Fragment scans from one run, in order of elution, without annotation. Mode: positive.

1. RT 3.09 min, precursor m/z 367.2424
mass=84.0857, height=21 / mass=86.1010, height=10 /
mass=110.0760, height=13 / mass=116.0720, height=6 /
mass=120.0847, height=11 / mass=121.0693, height=17 /
mass=123.0740, height=5 / mass=130.0903, height=17 /
mass=132.0492, height=10 / mass=134.1015, height=4 /
mass=136.0769, height=7 / mass=137.0744, height=10 /
mass=148.0782, height=5 / mass=151.1288, height=5 /
mass=153.1063, height=6 / mass=162.0565, height=5 /
mass=176.0805, height=7 / mass=178.1107, height=6 /
mass=179.1214, height=100 / mass=180.1248, height=12 /
mass=194.0910, height=5 / mass=223.1528, height=4 /
mass=244.1097, height=14 / mass=246.1158, height=12 /
mass=262.1926, height=30 / mass=263.1836, height=8 /
mass=304.2014, height=10 / mass=308.2003, height=12 /
mass=330.1217, height=48 / mass=331.1268, height=11 /
mass=348.1322, height=31 / mass=349.1353, height=5 /
mass=349.2287, height=6 / mass=350.1630, height=5 /
mass=350.2102, height=100 / mass=351.2140, height=19

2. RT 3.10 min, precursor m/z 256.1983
mass=79.0590, height=2 / mass=82.0705, height=2 /
mass=84.0861, height=4 / mass=91.0589, height=2 /
mass=94.0696, height=2 / mass=96.0849, height=5 /
mass=105.0656, height=3 / mass=107.0899, height=5 /
mass=108.0848, height=5 / mass=109.0953, height=4 /
mass=110.1005, height=4 / mass=119.0901, height=4 /
mass=121.1004, height=2 / mass=122.1005, height=5 /
mass=123.1081, height=2 / mass=124.1170, height=4 /
mass=132.0494, height=3 / mass=147.0960, height=2 /
mass=170.1218, height=2 / mass=180.1409, height=4 /
mass=192.1771, height=3 / mass=198.1532, height=4 /
mass=199.0781, height=2 / mass=202.0708, height=2 /
mass=212.0569, height=4 / mass=212.1673, height=2 /
mass=218.1560, height=2 / mass=220.1726, height=61 /
mass=221.1759, height=7 / mass=225.0592, height=2 /
mass=234.9546, height=3 / mass=237.1011, height=2 /
mass=238.1830, height=100 / mass=239.1877, height=12 /
mass=240.1886, height=2 / mass=244.1095, height=2

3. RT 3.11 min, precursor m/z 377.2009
mass=74.0653, height=16 / mass=84.0496, height=5 /
mass=84.0856, height=6 / mass=86.1013, height=7 /
mass=99.0485, height=18 / mass=100.0803, height=6 /
mass=110.0760, height=7 / mass=116.0744, height=5 /
mass=117.0585, height=44 / mass=120.0844, height=5 /
mass=124.0803, height=8 / mass=129.1065, height=6 /
mass=130.0542, height=21 / mass=132.1072, height=5 /
mass=136.0800, height=8 / mass=144.0685, height=6 /
mass=154.0899, height=12 / mass=156.1039, height=4 /
mass=170.0826, height=3 / mass=172.0992, height=4 /
mass=182.0858, height=10 / mass=188.0948, height=10 /
mass=190.1093, height=8 / mass=200.0951, height=32 /
mass=202.1101, height=18 / mass=215.1434, height=7 /
mass=218.1056, height=100 / mass=219.1089, height=12 /
mass=220.1202, height=8 / mass=228.0886, height=11 /
mass=233.1519, height=5 / mass=313.1806, height=7 /
mass=329.1095, height=3 / mass=331.1889, height=6 /
mass=359.1795, height=5 / mass=377.2000, height=11

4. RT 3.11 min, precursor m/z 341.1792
mass=70.0696, height=4 / mass=84.0858, height=8 /
mass=86.1012, height=20 / mass=102.0597, height=4 /
mass=108.0489, height=100 / mass=109.0525, height=4 /
mass=110.0757, height=9 / mass=111.0483, height=3 /
mass=122.0637, height=25 / mass=123.0661, height=4 /
mass=124.0440, height=8 / mass=126.0593, height=61 /
mass=127.0626, height=6 / mass=129.1072, height=5 /
mass=130.0907, height=12 / mass=136.0810, height=5 /
mass=138.0591, height=42 / mass=139.0626, height=5 /
mass=146.0631, height=4 / mass=148.0430, height=9 /
mass=156.0798, height=5 / mass=162.0581, height=15 /
mass=162.1079, height=3 / mass=164.1121, height=5 /
mass=166.0533, height=89 / mass=167.0551, height=4 /
mass=170.1220, height=17 / mass=224.1156, height=3 /
mass=247.1299, height=4 / mass=251.1440, height=24 /
mass=282.0303, height=4 / mass=296.1590, height=4 /
mass=297.1477, height=87 / mass=298.1508, height=10 /
mass=322.1410, height=5 / mass=339.1890, height=4

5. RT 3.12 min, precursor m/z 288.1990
mass=70.0709, height=11 / mass=72.0869, height=29 /
mass=84.0849, height=17 / mass=86.1004, height=23 /
mass=95.0916, height=6 / mass=107.0571, height=7 /
mass=110.0764, height=16 / mass=112.0924, height=7 /
mass=116.0722, height=6 / mass=119.0902, height=8 /
mass=120.0855, height=7 / mass=129.1067, height=100 /
mass=130.0779, height=7 / mass=130.1266, height=27 /
mass=132.1083, height=11 / mass=144.0866, height=7 /
mass=146.0635, height=7 / mass=152.0737, height=6 /
mass=156.0842, height=12 / mass=157.1071, height=7 /
mass=159.0938, height=6 / mass=163.0446, height=12 /
mass=166.0535, height=13 / mass=168.0847, height=19 /
mass=169.0860, height=7 / mass=170.1005, height=64 /
mass=171.1014, height=9 / mass=180.0837, height=16 /
mass=182.1001, height=10 / mass=198.0933, height=7 /
mass=210.0933, height=7 / mass=214.0960, height=6 /
mass=215.1040, height=8 / mass=216.1075, height=25 /
mass=241.1727, height=6 / mass=272.0976, height=8

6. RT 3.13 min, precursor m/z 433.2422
mass=72.0860, height=21 / mass=84.0879, height=7 /
mass=86.1010, height=16 / mass=110.0753, height=9 /
mass=116.0743, height=7 / mass=121.0713, height=7 /
mass=136.0790, height=9 / mass=137.0629, height=11 /
mass=146.0634, height=13 / mass=147.1168, height=7 /
mass=149.0636, height=100 / mass=150.0673, height=14 /
mass=151.0792, height=22 / mass=156.0814, height=9 /
mass=162.0607, height=6 / mass=163.0807, height=7 /
mass=191.0731, height=44 / mass=192.0732, height=15 /
mass=215.1460, height=7 / mass=235.0777, height=8 /
mass=243.0805, height=6 / mass=245.1910, height=7 /
mass=250.1468, height=15 / mass=253.0890, height=18 /
mass=267.1012, height=25 / mass=267.1734, height=13 /
mass=279.1748, height=15 / mass=285.1144, height=80 /
mass=286.1150, height=11 / mass=309.1151, height=18 /
mass=327.1283, height=28 / mass=398.1980, height=45 /
mass=399.1960, height=10 / mass=415.2249, height=29 /
mass=416.2086, height=34 / mass=417.2124, height=8

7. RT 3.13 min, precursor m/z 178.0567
mass=69.0027, height=4 / mass=77.0434, height=3 /
mass=103.0561, height=4 / mass=104.0539, height=11 /
mass=105.0401, height=5 / mass=108.0494, height=5 /
mass=110.0645, height=10 / mass=117.0632, height=5 /
mass=128.0538, height=30 / mass=129.0346, height=13 /
mass=129.0551, height=8 / mass=130.0693, height=11 /
mass=132.0481, height=100 / mass=133.0515, height=4 /
mass=136.0436, height=12 / mass=138.0408, height=4 /
mass=145.0539, height=4 / mass=146.0634, height=54 /
mass=147.0678, height=11 / mass=160.0410, height=12 /
mass=174.9907, height=4 / mass=178.0532, height=94

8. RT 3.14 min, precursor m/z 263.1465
mass=70.0712, height=6 / mass=81.0747, height=4 /
mass=84.0859, height=11 / mass=91.0593, height=4 /
mass=95.0917, height=4 / mass=103.0587, height=13 /
mass=107.0535, height=7 / mass=110.0760, height=7 /
mass=113.0750, height=12 / mass=116.0755, height=20 /
mass=120.0849, height=100 / mass=121.0889, height=7 /
mass=123.0861, height=5 / mass=130.0711, height=6 /
mass=131.0527, height=11 / mass=135.0504, height=4 /
mass=146.0632, height=22 / mass=147.0691, height=7 /
mass=147.1214, height=4 / mass=150.0592, height=18 /
mass=152.0776, height=4 / mass=156.0828, height=6 /
mass=158.0849, height=4 / mass=169.0208, height=4 /
mass=179.0860, height=6 / mass=190.0538, height=6 /
mass=202.0218, height=6 / mass=203.0844, height=16 /
mass=205.1004, height=4 / mass=208.0576, height=4 /
mass=217.0963, height=4 / mass=220.0340, height=4 /
mass=234.1273, height=58 / mass=235.1294, height=14 /
mass=238.0409, height=6 / mass=248.0321, height=4

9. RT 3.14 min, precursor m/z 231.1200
mass=91.0588, height=4 / mass=103.0567, height=3 /
mass=105.0737, height=5 / mass=115.0571, height=6 /
mass=118.0706, height=7 / mass=120.0850, height=6 /
mass=128.0533, height=23 / mass=129.0569, height=6 /
mass=130.0678, height=10 / mass=132.0478, height=3 /
mass=142.0691, height=8 / mass=143.0770, height=13 /
mass=144.0842, height=3 / mass=146.0637, height=100 /
mass=147.0686, height=9 / mass=154.0699, height=3 /
mass=156.0872, height=5 / mass=157.0923, height=9 /
mass=158.0997, height=30 / mass=159.0957, height=3 /
mass=168.0827, height=10 / mass=183.0503, height=3 /
mass=183.0956, height=100 / mass=184.0102, height=13 /
mass=184.0558, height=3 / mass=184.0991, height=12 /
mass=185.1072, height=3 / mass=186.0249, height=4 /
mass=188.0730, height=3 / mass=192.0674, height=4 /
mass=202.0212, height=19 / mass=204.0349, height=3 /
mass=220.0322, height=36 / mass=221.0384, height=4 /
mass=222.0469, height=10 / mass=229.1036, height=7

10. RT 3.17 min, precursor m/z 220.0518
mass=83.0539, height=3 / mass=91.0599, height=6 /
mass=118.0712, height=6 / mass=120.0833, height=7 /
mass=128.0543, height=38 / mass=129.0568, height=5 /
mass=130.0693, height=29 / mass=132.0484, height=7 /
mass=145.0565, height=5 / mass=146.0633, height=100 /
mass=147.0659, height=8 / mass=148.0765, height=8 /
mass=158.0657, height=5 / mass=160.0767, height=5 /
mass=172.0531, height=3 / mass=173.0589, height=4 /
mass=174.0239, height=4 / mass=174.0548, height=5 /
mass=176.0711, height=5 / mass=184.0113, height=11 /
mass=186.0279, height=5 / mass=192.0396, height=3 /
mass=202.0206, height=17 / mass=203.0252, height=7

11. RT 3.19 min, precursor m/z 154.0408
mass=90.9524, height=5 / mass=91.0589, height=5 /
mass=117.0624, height=16 / mass=128.0533, height=100 /
mass=129.0546, height=16 / mass=130.0696, height=17 /
mass=132.0494, height=7 / mass=145.0549, height=12 /
mass=146.0643, height=83 / mass=147.0674, height=8

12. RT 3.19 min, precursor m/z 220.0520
mass=103.0593, height=5 / mass=107.0519, height=7 /
mass=110.0788, height=7 / mass=118.0754, height=5 /
mass=120.0845, height=5 / mass=128.0546, height=37 /
mass=129.0597, height=5 / mass=130.0687, height=11 /
mass=132.0495, height=18 / mass=133.1065, height=6 /
mass=145.0567, height=6 / mass=146.0640, height=100 /
mass=147.0657, height=9 / mass=156.0584, height=16 /
mass=160.0250, height=7 / mass=162.0598, height=11 /
mass=169.0284, height=6 / mass=174.0222, height=11 /
mass=183.0285, height=10 / mass=184.0092, height=12 /
mass=192.0654, height=5 / mass=202.0204, height=27 /
mass=217.9918, height=9

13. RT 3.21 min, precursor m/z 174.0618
mass=75.0292, height=5 / mass=91.0589, height=11 /
mass=104.0550, height=8 / mass=105.0469, height=5 /
mass=117.0603, height=9 / mass=118.0699, height=11 /
mass=122.0241, height=4 / mass=128.0542, height=100 /
mass=129.0525, height=13 / mass=130.0687, height=5 /
mass=132.0477, height=37 / mass=146.0640, height=81

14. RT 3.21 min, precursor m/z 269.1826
mass=81.0753, height=28 / mass=91.0594, height=25 /
mass=93.0752, height=28 / mass=95.0905, height=36 /
mass=105.0744, height=49 / mass=107.0903, height=38 /
mass=109.0696, height=22 / mass=109.1056, height=22 /
mass=119.0895, height=36 / mass=121.1064, height=24 /
mass=131.0895, height=28 / mass=133.1045, height=100 /
mass=135.0851, height=38 / mass=145.1054, height=36 /
mass=146.0637, height=19 / mass=147.1213, height=58 /
mass=149.0995, height=31 / mass=149.1371, height=24 /
mass=151.1158, height=19 / mass=159.1199, height=23 /
mass=161.1350, height=23 / mass=173.1365, height=44 /
mass=175.1167, height=17 / mass=179.1111, height=49 /
mass=187.1520, height=22 / mass=189.1288, height=17 /
mass=193.1264, height=35 / mass=202.0221, height=21 /
mass=202.0642, height=21 / mass=205.1625, height=17 /
mass=207.1418, height=20 / mass=215.1474, height=17 /
mass=220.0330, height=28 / mass=233.1556, height=26 /
mass=238.0417, height=34 / mass=266.0359, height=23

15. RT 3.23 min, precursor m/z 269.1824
mass=81.0748, height=23 / mass=91.0596, height=22 /
mass=93.0746, height=35 / mass=95.0900, height=46 /
mass=105.0738, height=43 / mass=107.0903, height=49 /
mass=109.0692, height=12 / mass=109.1053, height=39 /
mass=111.0842, height=13 / mass=119.0894, height=36 /
mass=121.0689, height=12 / mass=121.1052, height=30 /
mass=123.1208, height=12 / mass=131.0892, height=28 /
mass=133.1057, height=100 / mass=135.0850, height=30 /
mass=145.1047, height=36 / mass=147.1199, height=51 /
mass=149.0995, height=28 / mass=149.1355, height=24 /
mass=151.1147, height=15 / mass=159.1196, height=25 /
mass=161.1375, height=15 / mass=163.1160, height=23 /
mass=163.1517, height=27 / mass=173.1365, height=39 /
mass=175.1163, height=35 / mass=179.1105, height=57 /
mass=187.1510, height=24 / mass=189.1304, height=12 /
mass=191.1461, height=25 / mass=193.1262, height=24 /
mass=220.0305, height=15 / mass=233.1578, height=16 /
mass=238.0408, height=22 / mass=266.0355, height=15

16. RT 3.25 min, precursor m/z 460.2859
mass=70.0712, height=6 / mass=84.0496, height=7 /
mass=84.0860, height=7 / mass=86.1017, height=35 /
mass=110.0753, height=6 / mass=116.0752, height=7 /
mass=120.0849, height=9 / mass=129.1055, height=9 /
mass=130.0539, height=33 / mass=130.0928, height=6 /
mass=132.1059, height=5 / mass=146.0635, height=6 /
mass=147.0805, height=80 / mass=148.0826, height=6 /
mass=173.1318, height=100 / mass=174.1363, height=15 /
mass=175.0788, height=5 / mass=182.0535, height=6 /
mass=199.1832, height=6 / mass=201.0576, height=12 /
mass=201.1269, height=52 / mass=202.1312, height=5 /
mass=206.1224, height=6 / mass=229.1139, height=5 /
mass=229.1580, height=6 / mass=233.1501, height=6 /
mass=243.1372, height=8 / mass=260.1627, height=34 /
mass=261.1637, height=6 / mass=266.0361, height=6 /
mass=269.1367, height=5 / mass=282.0904, height=5 /
mass=297.1145, height=6 / mass=323.0927, height=12 /
mass=422.1573, height=7 / mass=439.1863, height=5

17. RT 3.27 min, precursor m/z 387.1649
mass=70.0701, height=28 / mass=84.0855, height=28 /
mass=86.0996, height=23 / mass=89.0650, height=21 /
mass=110.0746, height=33 / mass=119.0527, height=23 /
mass=120.0843, height=100 / mass=129.0704, height=25 /
mass=129.1059, height=65 / mass=130.0903, height=27 /
mass=133.0906, height=28 / mass=136.0779, height=47 /
mass=144.1055, height=22 / mass=145.0327, height=21 /
mass=146.0638, height=56 / mass=161.0588, height=21 /
mass=162.0594, height=67 / mass=165.0598, height=23 /
mass=166.0989, height=22 / mass=173.1331, height=39 /
mass=177.0592, height=36 / mass=182.0868, height=20 /
mass=213.0724, height=22 / mass=246.0831, height=22 /
mass=257.0955, height=96 / mass=258.0985, height=25 /
mass=267.0925, height=24 / mass=285.1044, height=51 /
mass=299.0964, height=20 / mass=301.1234, height=57 /
mass=302.1332, height=32 / mass=313.0827, height=31 /
mass=343.1337, height=86 / mass=344.1363, height=27 /
mass=369.1536, height=22 / mass=385.1928, height=37

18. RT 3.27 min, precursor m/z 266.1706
mass=72.0860, height=13 / mass=84.0886, height=6 /
mass=86.1044, height=4 / mass=91.0590, height=5 /
mass=107.0546, height=4 / mass=120.0856, height=7 /
mass=122.0387, height=6 / mass=131.0897, height=6 /
mass=132.0725, height=4 / mass=133.1071, height=4 /
mass=135.0861, height=4 / mass=137.0642, height=100 /
mass=138.0674, height=8 / mass=143.0630, height=5 /
mass=144.0857, height=10 / mass=145.1063, height=4 /
mass=146.0648, height=5 / mass=149.0632, height=6 /
mass=151.0768, height=7 / mass=152.0215, height=6 /
mass=161.0632, height=6 / mass=162.0652, height=5 /
mass=163.0775, height=4 / mass=167.0757, height=5 /
mass=171.1184, height=4 / mass=175.1204, height=4 /
mass=176.0691, height=5 / mass=177.0584, height=16 /
mass=180.0146, height=6 / mass=191.0732, height=18 /
mass=203.0715, height=6 / mass=218.0837, height=5 /
mass=219.0690, height=16 / mass=225.0936, height=6 /
mass=238.0415, height=4 / mass=253.0867, height=5

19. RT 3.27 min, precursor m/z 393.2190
mass=70.0706, height=40 / mass=72.0870, height=34 /
mass=84.0856, height=100 / mass=86.1013, height=75 /
mass=110.0764, height=50 / mass=120.0844, height=42 /
mass=123.0486, height=24 / mass=129.1033, height=36 /
mass=130.0887, height=46 / mass=136.0800, height=39 /
mass=144.0478, height=19 / mass=146.0628, height=53 /
mass=156.0790, height=26 / mass=162.0578, height=20 /
mass=166.0916, height=23 / mass=175.0808, height=23 /
mass=175.1219, height=19 / mass=183.1145, height=24 /
mass=185.1671, height=31 / mass=192.0683, height=19 /
mass=198.0948, height=19 / mass=215.1299, height=22 /
mass=216.0937, height=45 / mass=239.0731, height=23 /
mass=240.0918, height=25 / mass=241.1390, height=27 /
mass=255.1498, height=19 / mass=259.1479, height=20 /
mass=260.0604, height=20 / mass=266.0368, height=19 /
mass=267.0687, height=28 / mass=268.0766, height=21 /
mass=277.1201, height=27 / mass=279.1395, height=23 /
mass=285.0964, height=23 / mass=300.1140, height=22

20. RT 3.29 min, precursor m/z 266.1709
mass=72.0867, height=20 / mass=81.0737, height=5 /
mass=84.0862, height=9 / mass=86.1017, height=11 /
mass=91.0588, height=7 / mass=105.0757, height=5 /
mass=107.0544, height=6 / mass=107.0897, height=5 /
mass=109.1044, height=6 / mass=110.0729, height=5 /
mass=119.0880, height=5 / mass=120.0834, height=10 /
mass=121.1020, height=6 / mass=132.0830, height=5 /
mass=133.1062, height=6 / mass=136.0820, height=5 /
mass=137.0632, height=100 / mass=138.0676, height=9 /
mass=144.0852, height=24 / mass=145.0815, height=6 /
mass=146.0658, height=6 / mass=147.1161, height=5 /
mass=149.0679, height=8 / mass=150.0722, height=5 /
mass=152.0210, height=20 / mass=159.1214, height=6 /
mass=161.1022, height=6 / mass=176.0755, height=8 /
mass=177.0561, height=13 / mass=180.0155, height=28 /
mass=191.0754, height=15 / mass=193.0694, height=5 /
mass=204.1404, height=5 / mass=219.0688, height=20 /
mass=221.1150, height=5 / mass=253.0912, height=7

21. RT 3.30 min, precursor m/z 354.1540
mass=86.1003, height=8 / mass=110.0744, height=7 /
mass=120.0838, height=10 / mass=122.0640, height=12 /
mass=124.0785, height=10 / mass=129.1076, height=8 /
mass=130.0685, height=62 / mass=134.0633, height=24 /
mass=136.0816, height=15 / mass=146.0629, height=7 /
mass=150.0591, height=100 / mass=151.0624, height=9 /
mass=152.0742, height=84 / mass=153.0751, height=11 /
mass=158.0875, height=12 / mass=159.0958, height=11 /
mass=159.1175, height=14 / mass=162.0586, height=9 /
mass=163.0906, height=54 / mass=175.0882, height=7 /
mass=181.1017, height=22 / mass=207.0806, height=17 /
mass=225.0900, height=32 / mass=229.1263, height=10 /
mass=249.1046, height=33 / mass=250.1019, height=7 /
mass=251.1215, height=7 / mass=263.1197, height=19 /
mass=267.1153, height=16 / mass=275.1211, height=32 /
mass=279.1160, height=20 / mass=280.1215, height=13 /
mass=281.1308, height=34 / mass=292.1452, height=13 /
mass=293.1305, height=19 / mass=310.1597, height=12

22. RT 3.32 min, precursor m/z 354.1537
mass=84.0863, height=10 / mass=86.1011, height=10 /
mass=120.0859, height=13 / mass=122.0636, height=6 /
mass=124.0788, height=7 / mass=130.0690, height=71 /
mass=131.0727, height=7 / mass=132.0851, height=9 /
mass=134.0639, height=29 / mass=136.0788, height=14 /
mass=146.0641, height=12 / mass=149.0734, height=8 /
mass=150.0581, height=94 / mass=151.0429, height=7 /
mass=151.0621, height=7 / mass=152.0744, height=100 /
mass=153.0758, height=9 / mass=154.0896, height=10 /
mass=157.0787, height=9 / mass=159.0932, height=19 /
mass=163.0905, height=52 / mass=164.0758, height=8 /
mass=181.1007, height=11 / mass=207.0802, height=19 /
mass=225.0895, height=45 / mass=249.1046, height=37 /
mass=263.1215, height=16 / mass=267.1140, height=16 /
mass=275.1214, height=23 / mass=279.1151, height=22 /
mass=280.1216, height=12 / mass=281.1306, height=36 /
mass=282.1359, height=10 / mass=292.1454, height=14 /
mass=293.1320, height=17 / mass=310.1577, height=12

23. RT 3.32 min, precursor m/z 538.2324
mass=72.0865, height=4 / mass=86.1008, height=3 /
mass=107.0541, height=2 / mass=110.0763, height=2 /
mass=112.1175, height=2 / mass=129.1422, height=2 /
mass=136.0795, height=2 / mass=146.1685, height=4 /
mass=164.0760, height=2 / mass=165.0577, height=2 /
mass=206.1208, height=39 / mass=207.1238, height=6 /
mass=213.1273, height=2 / mass=220.1365, height=5 /
mass=221.1079, height=3 / mass=221.1319, height=5 /
mass=222.1154, height=41 / mass=223.1201, height=4 /
mass=223.1477, height=6 / mass=237.1370, height=2 /
mass=239.1426, height=3 / mass=265.1275, height=2 /
mass=277.1927, height=27 / mass=278.1969, height=3 /
mass=292.2042, height=11 / mass=293.1900, height=8 /
mass=294.2199, height=36 / mass=295.2222, height=5 /
mass=302.0726, height=10 / mass=310.2149, height=18 /
mass=311.2168, height=2 / mass=441.2395, height=10 /
mass=442.2470, height=2 / mass=458.2660, height=100 /
mass=459.2687, height=32 / mass=460.2762, height=5

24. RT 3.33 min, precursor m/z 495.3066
mass=70.0709, height=7 / mass=84.0846, height=10 /
mass=98.1022, height=6 / mass=100.0792, height=8 /
mass=110.0760, height=10 / mass=112.1169, height=20 /
mass=129.1061, height=6 / mass=129.1419, height=14 /
mass=136.0789, height=7 / mass=155.1221, height=31 /
mass=156.0803, height=6 / mass=156.1257, height=6 /
mass=164.0762, height=10 / mass=187.1467, height=7 /
mass=213.0937, height=7 / mass=225.0923, height=22 /
mass=229.2047, height=13 / mass=230.0793, height=13 /
mass=253.0909, height=6 / mass=271.0968, height=9 /
mass=279.1326, height=5 / mass=324.1633, height=12 /
mass=350.1760, height=11 / mass=367.2020, height=6 /
mass=368.1892, height=6 / mass=421.2120, height=39 /
mass=422.2178, height=8 / mass=438.2445, height=7 /
mass=452.2547, height=27 / mass=453.2567, height=8 /
mass=466.2712, height=100 / mass=467.2731, height=34 /
mass=468.2826, height=5 / mass=478.2697, height=43 /
mass=479.2726, height=16 / mass=493.2797, height=16

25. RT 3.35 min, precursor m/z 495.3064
mass=70.0707, height=5 / mass=84.0856, height=8 /
mass=98.1011, height=5 / mass=100.0806, height=16 /
mass=110.0766, height=6 / mass=112.1166, height=25 /
mass=113.0746, height=5 / mass=129.1421, height=16 /
mass=155.1213, height=27 / mass=156.0811, height=6 /
mass=164.0744, height=13 / mass=171.1517, height=7 /
mass=212.1799, height=5 / mass=213.0957, height=7 /
mass=225.0931, height=19 / mass=226.0966, height=6 /
mass=229.2041, height=5 / mass=253.0908, height=11 /
mass=255.1021, height=5 / mass=265.0876, height=7 /
mass=271.0995, height=8 / mass=279.1373, height=5 /
mass=324.1615, height=10 / mass=350.1773, height=17 /
mass=368.1880, height=6 / mass=421.2129, height=25 /
mass=422.2184, height=14 / mass=425.2427, height=5 /
mass=452.2557, height=27 / mass=453.2580, height=11 /
mass=466.2705, height=100 / mass=467.2733, height=29 /
mass=468.2763, height=6 / mass=478.2705, height=37 /
mass=479.2733, height=13 / mass=493.2817, height=13

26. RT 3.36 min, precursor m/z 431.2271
mass=70.0714, height=3 / mass=84.0857, height=3 /
mass=86.1009, height=4 / mass=89.0650, height=3 /
mass=110.0757, height=2 / mass=116.0746, height=2 /
mass=117.0373, height=2 / mass=120.0845, height=2 /
mass=123.0482, height=3 / mass=129.1071, height=4 /
mass=132.1044, height=2 / mass=133.0866, height=2 /
mass=137.0639, height=3 / mass=144.0888, height=2 /
mass=145.0318, height=33 / mass=146.0372, height=4 /
mass=149.0634, height=24 / mass=150.0657, height=4 /
mass=156.0829, height=2 / mass=164.0742, height=6 /
mass=167.0742, height=4 / mass=171.1183, height=2 /
mass=177.0584, height=100 / mass=177.1152, height=2 /
mass=178.0614, height=13 / mass=197.1303, height=2 /
mass=201.1260, height=2 / mass=204.1431, height=2 /
mass=227.1095, height=2 / mass=229.1560, height=3 /
mass=243.1341, height=3 / mass=285.1051, height=2 /
mass=293.0854, height=2 / mass=311.2112, height=3 /
mass=343.1178, height=2 / mass=429.2476, height=6

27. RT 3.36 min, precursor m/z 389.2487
mass=84.0512, height=7 / mass=84.0842, height=6 /
mass=86.1007, height=46 / mass=107.0538, height=9 /
mass=110.0746, height=11 / mass=120.0853, height=19 /
mass=121.0687, height=8 / mass=121.1052, height=7 /
mass=128.1099, height=6 / mass=129.1073, height=7 /
mass=130.0671, height=6 / mass=136.0797, height=12 /
mass=137.0823, height=7 / mass=146.0631, height=7 /
mass=156.0795, height=5 / mass=159.0950, height=8 /
mass=164.0746, height=47 / mass=167.1002, height=6 /
mass=169.1069, height=6 / mass=173.1314, height=100 /
mass=174.1344, height=10 / mass=180.0820, height=6 /
mass=189.1289, height=14 / mass=201.1281, height=17 /
mass=212.1363, height=7 / mass=217.1317, height=6 /
mass=262.1407, height=6 / mass=285.1080, height=7 /
mass=301.1078, height=7 / mass=313.0680, height=6 /
mass=319.1411, height=31 / mass=327.0959, height=8 /
mass=337.1333, height=6 / mass=369.1076, height=18 /
mass=387.1577, height=12 / mass=387.2029, height=6

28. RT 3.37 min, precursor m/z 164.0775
mass=65.0454, height=2 / mass=77.0448, height=5 /
mass=89.0446, height=4 / mass=91.0588, height=39 /
mass=92.0588, height=2 / mass=93.0618, height=7 /
mass=94.0698, height=43 / mass=95.0526, height=6 /
mass=95.0723, height=2 / mass=103.0294, height=2 /
mass=103.0579, height=3 / mass=104.0542, height=33 /
mass=105.0493, height=12 / mass=108.0845, height=2 /
mass=110.0650, height=5 / mass=116.0542, height=9 /
mass=117.0352, height=2 / mass=117.0616, height=18 /
mass=118.0691, height=47 / mass=119.0537, height=13 /
mass=119.0720, height=4 / mass=120.0490, height=2 /
mass=121.0562, height=2 / mass=122.0644, height=98 /
mass=123.0669, height=5 / mass=128.0545, height=8 /
mass=129.0478, height=2 / mass=133.0552, height=2 /
mass=134.0647, height=7 / mass=135.0700, height=2 /
mass=136.0798, height=12 / mass=144.0496, height=4 /
mass=146.0642, height=30 / mass=147.0672, height=3 /
mass=162.0599, height=5 / mass=164.0744, height=100

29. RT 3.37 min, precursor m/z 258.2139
mass=70.0719, height=2 / mass=81.0757, height=4 /
mass=95.0889, height=4 / mass=96.0857, height=1 /
mass=107.0889, height=2 / mass=109.1053, height=1 /
mass=119.0908, height=1 / mass=121.1050, height=2 /
mass=123.0848, height=1 / mass=123.1222, height=1 /
mass=140.1122, height=2 / mass=145.1080, height=1 /
mass=147.1208, height=2 / mass=194.1949, height=1 /
mass=222.1886, height=38 / mass=223.1919, height=4 /
mass=238.1839, height=1 / mass=240.1987, height=100 /
mass=241.2020, height=12 / mass=256.1944, height=1

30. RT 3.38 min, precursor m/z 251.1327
mass=84.0867, height=15 / mass=105.0729, height=5 /
mass=107.0541, height=12 / mass=110.0747, height=8 /
mass=112.1152, height=10 / mass=121.0701, height=11 /
mass=131.0909, height=8 / mass=133.0004, height=11 /
mass=151.0118, height=14 / mass=155.0931, height=5 /
mass=161.0285, height=5 / mass=164.0739, height=6 /
mass=169.0235, height=9 / mass=175.0453, height=5 /
mass=177.0278, height=24 / mass=179.0418, height=6 /
mass=187.0109, height=23 / mass=190.0367, height=8 /
mass=195.0343, height=6 / mass=197.0523, height=9 /
mass=205.0201, height=62 / mass=207.0280, height=5 /
mass=207.1189, height=5 / mass=209.0059, height=5 /
mass=209.0419, height=21 / mass=210.0448, height=5 /
mass=211.0359, height=9 / mass=213.0470, height=10 /
mass=223.0309, height=100 / mass=224.0356, height=7 /
mass=225.0974, height=15 / mass=226.0975, height=10 /
mass=233.0815, height=5 / mass=236.0433, height=10 /
mass=241.0415, height=60 / mass=251.1329, height=6

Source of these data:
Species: Mus musculus
Instrument: impact
Material: feces
Extract: 50% methanol
Health: Chagas disease (infected)
Latitude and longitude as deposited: 32.84 N, 117.26 W
Infection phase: post
Treatment: Trypanosoma cruzi infection (CL+Luc)
Method: LC-MS C18 positive ESI, maXis Impact
Time: day 64 post-infection
Keywords: Chagas, fecal, Trypanosoma cruzi
